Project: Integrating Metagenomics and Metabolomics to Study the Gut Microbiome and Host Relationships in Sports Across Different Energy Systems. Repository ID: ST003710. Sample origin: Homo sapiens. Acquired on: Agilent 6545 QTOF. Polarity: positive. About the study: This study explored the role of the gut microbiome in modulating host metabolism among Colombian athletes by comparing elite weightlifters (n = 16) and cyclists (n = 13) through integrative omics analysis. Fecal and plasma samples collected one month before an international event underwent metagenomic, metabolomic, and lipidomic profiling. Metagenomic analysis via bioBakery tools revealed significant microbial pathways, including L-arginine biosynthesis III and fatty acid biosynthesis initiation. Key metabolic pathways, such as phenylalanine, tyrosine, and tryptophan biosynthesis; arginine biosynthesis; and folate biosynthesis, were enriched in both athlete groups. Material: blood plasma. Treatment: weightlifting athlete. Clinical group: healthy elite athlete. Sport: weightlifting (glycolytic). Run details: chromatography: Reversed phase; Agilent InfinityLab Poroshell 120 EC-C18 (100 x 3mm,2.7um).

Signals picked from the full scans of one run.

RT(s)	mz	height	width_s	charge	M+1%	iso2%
966	814.572	6.9e3	7	-	-	-
966	814.538	6.8e3	6	1	42	-
966	656.496	5.4e3	5	-	-	-
966	752.562	5.2e3	101	-	-	-
966	750.544	4.2e3	102	-	-	-
966	860.614	4.0e3	37	1	51	-
966	802.574	3.8e3	7	-	-	-
966	842.602	3.7e3	6	-	-	-
966	149.036	3.7e3	23	-	-	-
966	697.526	3.3e3	7	-	-	-
966	872.552	3.1e3	25	-	-	-
966	283.263	3.0e3	16	-	-	-
966	505.426	3.0e3	10	-	-	-
966	844.579	2.9e3	15	-	-	-
966	738.545	2.7e3	39	1	74	-
966	844.627	2.5e3	13	-	-	-
966	573.451	2.3e3	33	-	-	-
966	419.352	2.3e3	40	-	-	-
966	597.512	1.9e3	10	-	-	-
966	852.554	1.7e3	8	-	-	-
966	631.484	1.6e3	18	-	-	-
966	668.619	1.3e3	13	-	-	-
967	848.554	8.5e3	11	1	56	-
967	838.632	8.5e3	120	-	-	-
967	593.478	7.7e3	5	1	44	-
967	835.663	7.7e3	11	1	59	-
967	846.538	7.0e3	10	1	43	-
967	798.597	5.9e3	27	-	-	-
967	447.347	5.1e3	13	-	-	-
967	740.558	4.8e3	8	-	-	-
967	753.587	4.4e3	9	-	-	-
967	822.597	4.0e3	25	1	59	-
967	467.374	4.0e3	7	-	-	-
967	779.573	3.6e3	9	-	-	-
967	515.372	3.2e3	17	-	-	-
967	749.556	3.0e3	5	-	-	-
967	265.253	2.8e3	15	-	-	-
967	848.650	2.6e3	103	-	-	-
967	771.513	2.6e3	9	-	-	-
967	779.602	2.4e3	6	-	-	-
967	458.348	2.2e3	66	-	-	-
967	451.378	2.2e3	7	-	-	-
967	275.165	2.1e3	14	-	-	-
967	825.650	2.1e3	16	-	-	-
967	449.362	2.1e3	10	-	-	-
968	816.642	3.2e3	30	-	-	-
968	791.624	2.8e3	32	-	-	-
968	119.086	1.9e3	9	-	-	-
968	848.772	1.8e3	6	-	-	-
969	837.620	7.9e3	133	-	-	-
969	821.589	4.1e3	12	-	-	-
969	667.480	3.8e3	4	-	-	-
969	751.551	2.7e3	36	-	-	-
969	716.523	2.2e3	74	-	-	-
969	933.510	1.9e3	11	-	-	-
969	550.629	1.7e3	9	-	-	-
969	826.623	1.3e3	9	-	-	-
970	612.469	6.8e3	5	1	32	-
970	405.373	6.6e3	6	-	-	-
970	677.560	5.2e3	25	1	52	-
970	407.387	3.4e3	4	-	-	-
970	463.377	3.3e3	6	-	-	-
970	423.384	3.0e3	5	-	-	-
971	645.467	6.5e3	6	2	94	-
971	184.086	4.4e3	8	-	-	-
971	800.581	2.0e3	6	-	-	-
971	898.461	1.9e3	32	-	-	-
971	800.184	1.7e3	19	-	-	-
971	102.091	1.5e3	4	-	-	-
972	535.398	7.5e3	4	1	35	-
972	177.113	2.5e3	12	-	-	-
972	80.940	2.2e3	23	-	-	-
972	668.646	1.9e3	9	-	-	-
972	600.470	1.8e3	6	-	-	-
972	862.501	1.5e3	16	-	-	-
973	800.616	3.5e3	119	-	-	-
973	608.475	2.1e3	6	-	-	-
973	105.070	1.9e3	9	-	-	-
973	768.496	1.7e3	11	-	-	-
973	921.469	1.6e3	5	-	-	-
974	299.259	6.5e3	4	-	-	-
974	568.444	6.4e3	5	-	-	-
974	317.270	6.3e3	4	-	-	-
974	263.237	5.7e3	4	-	-	-
974	253.252	5.0e3	4	-	-	-
974	579.405	4.9e3	5	-	-	-
974	116.972	2.6e3	31	-	-	-
974	749.542	1.8e3	9	-	-	-
974	779.602	1.8e3	6	-	-	-
974	779.574	1.8e3	6	-	-	-
974	393.321	1.7e3	16	-	-	-
975	85.101	3.1e3	16	-	-	-
975	129.018	2.3e3	26	-	-	-
975	81.070	1.6e3	9	-	-	-
975	829.641	1.6e3	10	-	-	-
976	523.325	8.1e3	4	-	-	-
976	441.322	4.6e3	4	-	-	-
976	517.388	4.6e3	5	-	-	-
976	89.060	4.1e3	19	-	-	-
976	420.320	4.0e3	31	-	-	-
